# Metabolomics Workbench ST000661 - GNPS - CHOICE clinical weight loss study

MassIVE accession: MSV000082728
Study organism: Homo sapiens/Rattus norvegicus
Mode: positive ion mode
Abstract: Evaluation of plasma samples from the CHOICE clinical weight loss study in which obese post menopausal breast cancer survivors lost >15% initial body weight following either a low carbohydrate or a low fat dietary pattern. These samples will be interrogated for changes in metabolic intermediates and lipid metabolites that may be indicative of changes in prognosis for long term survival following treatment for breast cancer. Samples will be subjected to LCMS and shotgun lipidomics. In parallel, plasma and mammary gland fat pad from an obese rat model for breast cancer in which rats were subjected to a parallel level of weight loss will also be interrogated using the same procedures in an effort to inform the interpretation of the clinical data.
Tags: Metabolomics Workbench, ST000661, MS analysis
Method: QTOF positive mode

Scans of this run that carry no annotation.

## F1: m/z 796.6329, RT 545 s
50-100% at m/z 796.6288.
15-50% at m/z 573.4894.
0-15% at m/z 161.1351 184.0725 197.0817 499.3738 501.4009 523.3842 525.4015 575.5154 706.4611 737.5417 745.5065 747.4734 763.5099 778.5565 779.5625 779.6727.

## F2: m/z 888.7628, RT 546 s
50-100% at m/z 853.7297 888.7563.
15-50% at m/z 590.4859 597.4904 601.5222.
0-15% at m/z 261.2205 571.4710 573.4966 575.4951 577.5411 589.4841 591.4827 599.4987 600.5089 602.5262 615.4929 828.4808 871.7302.

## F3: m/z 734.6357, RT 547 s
50-100% at m/z 734.6292.
15-50% at m/z 184.0757 575.4977.
0-15% at m/z 356.9763 369.3492 437.3518 437.3731 461.3605 461.3835 463.3705 521.4604 523.4837 549.4843 575.5156 577.5312 609.2564 669.3538 717.5992.

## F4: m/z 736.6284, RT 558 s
50-100% at m/z 736.6387.
15-50% at m/z 549.4858 701.5669.
0-15% at m/z 59.0635 179.0004 257.2074 350.2778 431.2800 437.3635 439.3848 463.3799 465.3979 493.4164 521.4596 577.5192 701.5997 719.5732 719.5859.

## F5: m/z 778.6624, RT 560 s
50-100% at m/z 743.6227 778.6549.
15-50% at m/z 221.0491 473.3307.
0-15% at m/z 193.0141 209.0099 237.0454 461.2880 489.3335 491.3358 595.4974 713.5736 725.6178 725.6394 743.6693 760.6564 761.6237 761.6660.

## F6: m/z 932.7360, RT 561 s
50-100% at m/z 932.7277.
15-50% at m/z 621.4868 623.5063.
0-15% at m/z 59.0660 131.0877 147.1166 587.4768 623.5333 625.5294 650.5282 915.6860 915.7138 929.9003.

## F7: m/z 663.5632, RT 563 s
50-100% at m/z 495.2672 551.3275 607.3909 663.5693.
15-50% at m/z 277.2180 295.2279 369.3476 439.1993 661.3555.
0-15% at m/z 147.1163 149.1328 161.1336 179.1464 217.2023 295.2093 295.2579 383.1348.

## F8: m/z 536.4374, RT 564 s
50-100% at m/z 536.4349.
15-50% at m/z 159.1196 281.0517 444.3755 466.8657.
0-15% at m/z 145.0988 145.1129 147.0676 157.1013 169.1052 195.1164 199.1477 209.1345 239.1800 269.2286 321.2592 343.2401 467.3672.

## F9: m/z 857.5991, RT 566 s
50-100% at m/z 195.0363 857.5967.
15-50% at m/z 797.4680.
0-15% at m/z 116.9688 576.5142 601.5214 762.5051 774.5483 792.5626 793.6339 797.3989 822.5618 822.6105 827.6572.

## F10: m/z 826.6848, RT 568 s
50-100% at m/z 826.6876.
15-50% at m/z 808.7618.
0-15% at m/z 184.0735 262.2551 339.2921 505.4229 522.5280 529.4186 546.5220 571.4649 571.4847 597.4681 599.5042 625.5258 627.5397 768.5948 808.7133 809.6663.

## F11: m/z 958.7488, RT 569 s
50-100% at m/z 958.7491.
15-50% at m/z 647.5060 649.5225.
0-15% at m/z 195.0349 579.4372 599.5093 613.4938 637.4777 671.4932 673.5125 764.5669 764.6106 821.4836 863.5756 899.7072 900.6824 923.7100 941.7197.

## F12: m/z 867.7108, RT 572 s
50-100% at m/z 867.7117.
15-50% at m/z 573.4883 575.5050.
0-15% at m/z 275.2027 313.2747 337.2777 571.4655 572.4746 587.4712 596.4766 599.4969 601.5169 611.4726 613.4785 782.5689 849.7023 850.7105.

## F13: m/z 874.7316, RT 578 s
50-100% at m/z 571.4678 575.5037 577.5117 601.5165.
15-50% at m/z 337.2740 545.4636 563.4986 564.5022 565.5145 569.4451 570.5241 573.4833 577.5378 594.4558 603.5419 618.5219 623.5073 814.4445.

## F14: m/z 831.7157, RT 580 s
50-100% at m/z 831.7150.
0-15% at m/z 59.0644 59.0746 184.0719 472.0638 501.3723 534.4363 547.3735 574.4963 575.4957 576.5141 613.5432 647.4906 648.4871 723.6334 724.3575 772.4832 795.4296.

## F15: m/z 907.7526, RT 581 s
50-100% at m/z 907.7568.
0-15% at m/z 59.0643 184.0730 576.5084 601.5283 602.5174 602.5374 605.4933 605.5545 623.5014 822.6710 847.5478 847.6797 849.6537 871.6684 871.7025 889.7533 890.6898.

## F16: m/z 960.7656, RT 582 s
50-100% at m/z 960.7651.
15-50% at m/z 649.5208.
0-15% at m/z 339.2924 421.2316 601.5156 601.5259 615.5125 647.5054 651.5408 661.4979 673.5095 828.6691 900.7629 921.6886 925.7773 943.7411 943.7862 943.8057.

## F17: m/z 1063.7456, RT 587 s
50-100% at m/z 195.0362 1063.7512.
0-15% at m/z 116.9688 184.0734 847.6682 847.6921 848.7265 873.6793 899.5457 917.7227 1003.5312.

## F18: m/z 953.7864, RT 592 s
50-100% at m/z 953.7859.
15-50% at m/z 923.7075.
0-15% at m/z 59.0646 682.5229 753.5866 759.5627 795.6069 795.6298 797.6237 808.6526 811.6048 823.6376 846.5379 864.5632 876.5873 907.7583 923.7576 936.7156.

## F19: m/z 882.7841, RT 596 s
50-100% at m/z 585.4850 587.5054 597.4858 601.5177 865.7217.
15-50% at m/z 197.0804 583.4696 599.4995.
0-15% at m/z 149.1326 198.0846 247.2057 261.2209 263.2365 337.2723 339.2929 561.4805 589.5183 847.7178.

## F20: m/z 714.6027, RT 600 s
50-100% at m/z 369.3516 714.6007.
15-50% at m/z 367.3364 385.3407.
0-15% at m/z 95.0912 133.1076 135.1181 147.1174 161.1359 175.1407 229.2115 233.2313 261.2581 369.3742 369.3802.

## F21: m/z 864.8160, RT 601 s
50-100% at m/z 577.5178.
15-50% at m/z 197.0804 262.2509 575.5010 584.5790.
0-15% at m/z 198.0853 231.2092 236.2361 549.4865 565.4833 576.5062 603.5364 610.5886 612.5626 646.4952 846.6965 846.8525 847.7332.

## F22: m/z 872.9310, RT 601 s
50-100% at m/z 574.4908 575.4951 576.5064 577.5096 599.4956 601.5099 855.7338.
15-50% at m/z 573.4847 598.4911 600.5062.
0-15% at m/z 261.2216 262.2249 572.4750 597.4873 602.5204 603.5246 837.7235 869.9863.

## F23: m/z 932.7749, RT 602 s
50-100% at m/z 932.7712.
15-50% at m/z 587.5058.
0-15% at m/z 264.2690 269.2354 573.4866 609.4907 611.5006 612.6185 623.4915 623.5206 631.5463 635.5032 647.5064 896.8748 914.8077 914.8414 915.7750 929.8142.

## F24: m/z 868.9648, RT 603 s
50-100% at m/z 523.4691 597.4921 601.5158 851.7127 853.7273.
15-50% at m/z 233.1887 547.4717 571.4875 573.4810 575.5010 577.5231 579.5231 595.4771 599.5068 603.5303 623.5074 769.6760 866.0114.

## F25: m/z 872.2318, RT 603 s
50-100% at m/z 574.4907 575.5026 576.5060 598.4909 854.7329.
15-50% at m/z 573.4863 597.4890 600.5060.
0-15% at m/z 261.2210 262.2254 313.2734 337.2728 571.4724 572.4728 578.5209 599.5042 602.5237 836.7197.

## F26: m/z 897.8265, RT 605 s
50-100% at m/z 598.4907 599.5025 600.5057 602.5217 880.7467.
15-50% at m/z 597.4867 601.5183.
0-15% at m/z 261.2218 337.2749 339.2897 574.4901 575.5031 576.5048 604.5353 624.5047 626.5204 862.7360 894.9223.

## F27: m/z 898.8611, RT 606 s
50-100% at m/z 599.4969 600.5065 601.5121 602.5223 603.5253 881.7501.
15-50% at m/z 598.4908.
0-15% at m/z 261.2220 339.2894 575.4974 576.5071 577.5107 597.4875 625.5106 626.5216 627.5257 863.7407 895.9244.

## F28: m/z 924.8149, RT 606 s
50-100% at m/z 601.5098 626.5223 627.5255 907.7664.
15-50% at m/z 577.5128 578.5150 599.5029 600.5092 602.5207 625.5147.
0-15% at m/z 575.4966 579.5175 598.4911 603.5262 624.5077 629.5427 653.5435 889.7571.

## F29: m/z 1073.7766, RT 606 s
50-100% at m/z 195.0373 1073.7760.
0-15% at m/z 116.9700 134.9823 851.7152 852.7111 879.7407 879.7670 927.7628 936.5633 953.7537 1070.3840.

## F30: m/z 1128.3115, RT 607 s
50-100% at m/z 1128.3167.
0-15% at m/z 221.0828 281.0525 295.1045 341.0162 355.0713 369.1304 401.0018 415.0573 429.0850 503.1049 577.1213 1111.2673 1111.2969.

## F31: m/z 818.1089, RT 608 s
50-100% at m/z 184.0761.
15-50% at m/z 265.2680 818.1009.

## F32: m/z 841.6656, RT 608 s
50-100% at m/z 841.6728.
0-15% at m/z 261.2171 559.5622 585.4815 823.7073.

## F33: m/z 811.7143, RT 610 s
50-100% at m/z 811.7172.
15-50% at m/z 184.0745.
0-15% at m/z 86.0984 125.0014 185.0780 481.4292 499.4452 501.4691 537.4712 539.4974 540.4824 551.4922 552.4997 809.0206 809.0728.

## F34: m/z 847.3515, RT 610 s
50-100% at m/z 549.4868 573.4869 575.5030.
15-50% at m/z 547.4713 601.5190.
0-15% at m/z 263.2373 313.2734 548.4741 550.4903 551.5026 574.4923 576.5031 577.5185 602.5215 603.5319 811.7240 829.7275 830.7236.

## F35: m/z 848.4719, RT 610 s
50-100% at m/z 549.4861 550.4908 574.4894 576.5052.
15-50% at m/z 547.4724 548.4739 551.4970 573.4861 575.5000 602.5214 830.7256.
0-15% at m/z 263.2372 552.5031 577.5102 578.5242 601.5210 603.5235 831.7260.

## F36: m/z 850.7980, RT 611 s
50-100% at m/z 550.4875 551.4918 552.4969 553.5034 575.4952 576.4962 577.5010 578.5135.
15-50% at m/z 549.4787 574.4916 579.5149 603.5191 604.5274 815.6667 833.7308.
0-15% at m/z 548.4705 605.5204 799.6432.

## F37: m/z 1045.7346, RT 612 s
50-100% at m/z 851.7034.
15-50% at m/z 1045.7241.
0-15% at m/z 217.0183 851.7355 887.7399 951.7545.

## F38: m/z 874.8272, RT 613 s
50-100% at m/z 575.4999 576.5063 577.5092 600.5065 601.5103 857.7504.
15-50% at m/z 574.4911 599.5035 602.5219 603.5252.
0-15% at m/z 263.2370 264.2407 573.4880 578.5214 579.5246 839.7394 856.7488 872.0000.

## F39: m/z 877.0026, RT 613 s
50-100% at m/z 576.5049 577.5086 578.5142 579.5173 601.5095 602.5140 603.5175 859.7561.
15-50% at m/z 575.4971 600.5045.
0-15% at m/z 264.2414 574.4916 580.5285 581.5338 599.5049 604.5304 605.5312 841.7433.

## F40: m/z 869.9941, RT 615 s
50-100% at m/z 866.7302.
15-50% at m/z 264.2742 589.5302 599.5016.
0-15% at m/z 265.2829 527.4866 574.4873 575.5037 586.5909 587.5121 588.6027 591.5353 617.5359 851.7482.

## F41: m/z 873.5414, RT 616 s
50-100% at m/z 575.5043 576.5071 577.5189 578.5219 599.5036 600.5068 856.7472.
15-50% at m/z 573.4876 574.4907 601.5170 602.5229 855.7485.
0-15% at m/z 243.2098 261.2213 263.2355 313.2727 339.2878 838.7375.

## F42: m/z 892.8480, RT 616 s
50-100% at m/z 892.8491.
15-50% at m/z 577.5215 612.6087.
0-15% at m/z 262.2539 264.2691 575.5062 576.5063 578.5262 590.5291 602.5230 603.5460 605.5641 612.5074 619.5217 636.6406 827.6704 874.8506 889.9409.

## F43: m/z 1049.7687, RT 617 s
50-100% at m/z 195.0366 1049.7773.
0-15% at m/z 116.9696 891.7290 891.7585 903.7505 904.7205 916.7370 929.7590.

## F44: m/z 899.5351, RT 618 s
50-100% at m/z 599.5034 600.5078 601.5184 602.5232 603.5355 881.7586 882.7642.
15-50% at m/z 575.5068 576.5082 577.5175 578.5204 597.4868 604.5382 625.5187 626.5238.
0-15% at m/z 339.2926 598.4919 863.7449.

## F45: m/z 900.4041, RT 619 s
50-100% at m/z 578.5229 600.5057 601.5178 602.5216 604.5381 626.5224 882.7657.
15-50% at m/z 575.5049 576.5079 577.5202 598.4898 599.5048 603.5345 625.5204 883.7687.
0-15% at m/z 339.2906 628.5410 864.7391.

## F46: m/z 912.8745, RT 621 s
50-100% at m/z 615.5339.
15-50% at m/z 589.5198 599.5023 601.5192 613.5219 632.6346 894.8605 895.7766.
0-15% at m/z 587.5006 603.5370 612.6021 617.5491 625.5167 627.5336 630.6165 650.6406 854.7250 877.7689.

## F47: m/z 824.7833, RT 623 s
50-100% at m/z 551.5013.
15-50% at m/z 523.4623 524.4778 525.4821 550.4945 552.5110 553.5034.
0-15% at m/z 193.1474 369.3444 525.4594 549.4943 551.5406 552.2224 577.5635 578.5142 579.5258 579.5367 607.5637.

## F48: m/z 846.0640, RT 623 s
50-100% at m/z 827.6902.
15-50% at m/z 265.2650 473.3333 573.4772.
0-15% at m/z 221.0468 546.5620.

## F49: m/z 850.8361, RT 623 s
50-100% at m/z 576.5067 577.5094.
15-50% at m/z 550.4913 551.4970 552.5059 553.5082 575.5018 578.5207 579.5236.
0-15% at m/z 239.2375 549.4878 604.5397 605.5408 833.7472 848.0641.

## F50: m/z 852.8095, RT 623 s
50-100% at m/z 553.5091 577.5143 578.5123 579.5185.
15-50% at m/z 550.4899 551.4973 552.5031 554.5122 555.5247 576.5085 580.5264 581.5347.
0-15% at m/z 575.4977 576.6790 605.5418 606.5565 792.5475 835.7680.

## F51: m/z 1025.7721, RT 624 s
50-100% at m/z 195.0369 1025.7681.
15-50% at m/z 879.7359.
0-15% at m/z 116.9666 126.9402 167.0081 607.5585 863.7549 880.7733 905.7691.

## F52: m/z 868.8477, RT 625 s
50-100% at m/z 868.8475.
15-50% at m/z 612.6064.
0-15% at m/z 236.2377 262.2515 264.2706 368.3808 545.5017 575.5323 586.5972 601.5120 601.5387 614.6183 857.7988 866.1147.

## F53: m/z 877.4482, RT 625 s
50-100% at m/z 576.5054 577.5127 578.5213 579.5250 602.5228 603.5252.
15-50% at m/z 575.5020 601.5192 859.7634.
0-15% at m/z 239.2401 263.2396 264.2405 580.5274 604.5340 605.5446 860.7659 873.9950 875.7990.

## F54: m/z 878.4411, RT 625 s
50-100% at m/z 576.5077 577.5121 578.5185 579.5231 603.5244 604.5273.
15-50% at m/z 580.5228 602.5220 860.7599.
0-15% at m/z 263.2411 264.2369 266.2549 340.2881 575.4907 575.5123 578.5801 601.5189 605.5403.

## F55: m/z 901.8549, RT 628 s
50-100% at m/z 601.5177 602.5206 603.5333 604.5364 884.7770.
15-50% at m/z 578.5211 599.5024 600.5060 628.5366.
0-15% at m/z 263.2368 339.2898 576.5052 577.5184 605.5491 606.5521 627.5330 866.7662 898.9405.

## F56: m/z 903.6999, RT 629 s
50-100% at m/z 601.5162 602.5183 603.5299 604.5326.
15-50% at m/z 578.5164 600.5010 605.5406 606.5463 628.5344 886.7823.
0-15% at m/z 577.5086 599.5013 627.5331 629.5431 630.5394 884.7778 885.7800 901.8002.

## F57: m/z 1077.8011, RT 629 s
50-100% at m/z 195.0359 1077.8047.
0-15% at m/z 116.9676 601.5335 1000.7952 1030.8186 1030.8319.

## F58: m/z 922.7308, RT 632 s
50-100% at m/z 577.5198 578.5258 601.5069 603.5386.
15-50% at m/z 313.2709 551.4964 625.5375 638.5211 905.7474.
0-15% at m/z 203.1984 269.2260 579.5286 644.5315.

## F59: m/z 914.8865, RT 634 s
50-100% at m/z 601.5197 615.5334 617.5497 914.8886.
15-50% at m/z 591.5364 603.5314 627.5338 632.6323 634.6481 896.8809 897.7936.
0-15% at m/z 573.4910 589.5167 599.5003 613.5149 629.5544 641.5523 652.6610.

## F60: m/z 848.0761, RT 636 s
50-100% at m/z 550.4857 576.5037.
15-50% at m/z 565.5204 574.4875 575.4989 576.5281 591.5410 591.5839.

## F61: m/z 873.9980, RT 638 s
50-100% at m/z 576.5057 591.5321 600.5008 856.7481 870.7619.
15-50% at m/z 573.4937 574.4941 575.4987 576.5396 599.5024 602.5083 603.5414.
0-15% at m/z 69.0719 327.2982 577.5071 578.5194 601.5319 603.5748.

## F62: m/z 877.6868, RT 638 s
50-100% at m/z 577.5190 578.5222 604.5379.
15-50% at m/z 576.5064 580.5370 603.5347.
0-15% at m/z 265.2536 575.5030 579.5350 606.5537 860.7786.

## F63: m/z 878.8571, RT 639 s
50-100% at m/z 578.5222 579.5260 604.5379 605.5411.
15-50% at m/z 576.5057 577.5166 603.5345.
0-15% at m/z 575.5034 580.5375 581.5402 606.5499 607.5580 861.7856.

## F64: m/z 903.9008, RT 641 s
50-100% at m/z 602.5221 603.5337 604.5368 606.5527.
15-50% at m/z 601.5179 605.5490.
0-15% at m/z 576.5070 577.5182 578.5216 629.5468 630.5529 868.7825 886.7941 900.9560.

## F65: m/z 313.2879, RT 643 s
50-100% at m/z 313.2867.
15-50% at m/z 91.0556 149.1313.
0-15% at m/z 81.0715 107.0861 109.1041 147.1183 149.0221 187.1467.

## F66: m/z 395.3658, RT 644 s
50-100% at m/z 201.0432 395.3690.
15-50% at m/z 147.1184 297.2599.
0-15% at m/z 98.9413 105.0725 107.0876 135.1205 140.9934 149.1315 159.1166 161.1367 175.1505 215.1828 241.2040 283.2423 293.0081 335.0716.

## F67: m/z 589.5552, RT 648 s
50-100% at m/z 589.5547.
0-15% at m/z 195.0361 201.0432 395.0742.

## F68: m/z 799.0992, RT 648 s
50-100% at m/z 217.0173 411.0450.
15-50% at m/z 605.0751 799.1021.
0-15% at m/z 411.0737 429.0034 587.0480 587.0768 604.0235.

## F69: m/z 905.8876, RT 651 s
50-100% at m/z 604.5390 605.5510 606.5541.
15-50% at m/z 603.5350.
0-15% at m/z 577.5184 578.5221 607.5657 608.5685 631.5664 632.5692 888.8090 902.9610.

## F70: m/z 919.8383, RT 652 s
50-100% at m/z 919.8477.
15-50% at m/z 620.5702.
0-15% at m/z 577.5231 578.5201 591.5388 592.5365 603.5353 604.5380 606.5491 618.5505 619.5604 631.5712 632.5679 645.5809 646.5849 829.6740 859.7079 909.7831.

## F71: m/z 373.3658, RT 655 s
50-100% at m/z 373.3641.
15-50% at m/z 268.9996.
0-15% at m/z 81.0719 82.0797 133.0930 147.1152 149.1207 162.1257 178.1707 197.0403 357.0683.

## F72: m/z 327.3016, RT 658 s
50-100% at m/z 327.3030.
15-50% at m/z 153.0695 201.1601 266.9932.
0-15% at m/z 133.1034 152.0675 173.1294.

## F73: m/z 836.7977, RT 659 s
50-100% at m/z 537.5098 776.5923 836.7897.
15-50% at m/z 184.0729 432.2236 537.4874 563.4994 563.5184 563.5479 565.5388 577.5135 777.5734 777.6009.
0-15% at m/z 432.2056 537.5364 591.5764.

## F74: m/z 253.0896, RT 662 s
50-100% at m/z 116.9687 195.0362.
15-50% at m/z 59.0644.
0-15% at m/z 88.9392 114.9520 134.9786 152.9889 253.0905.
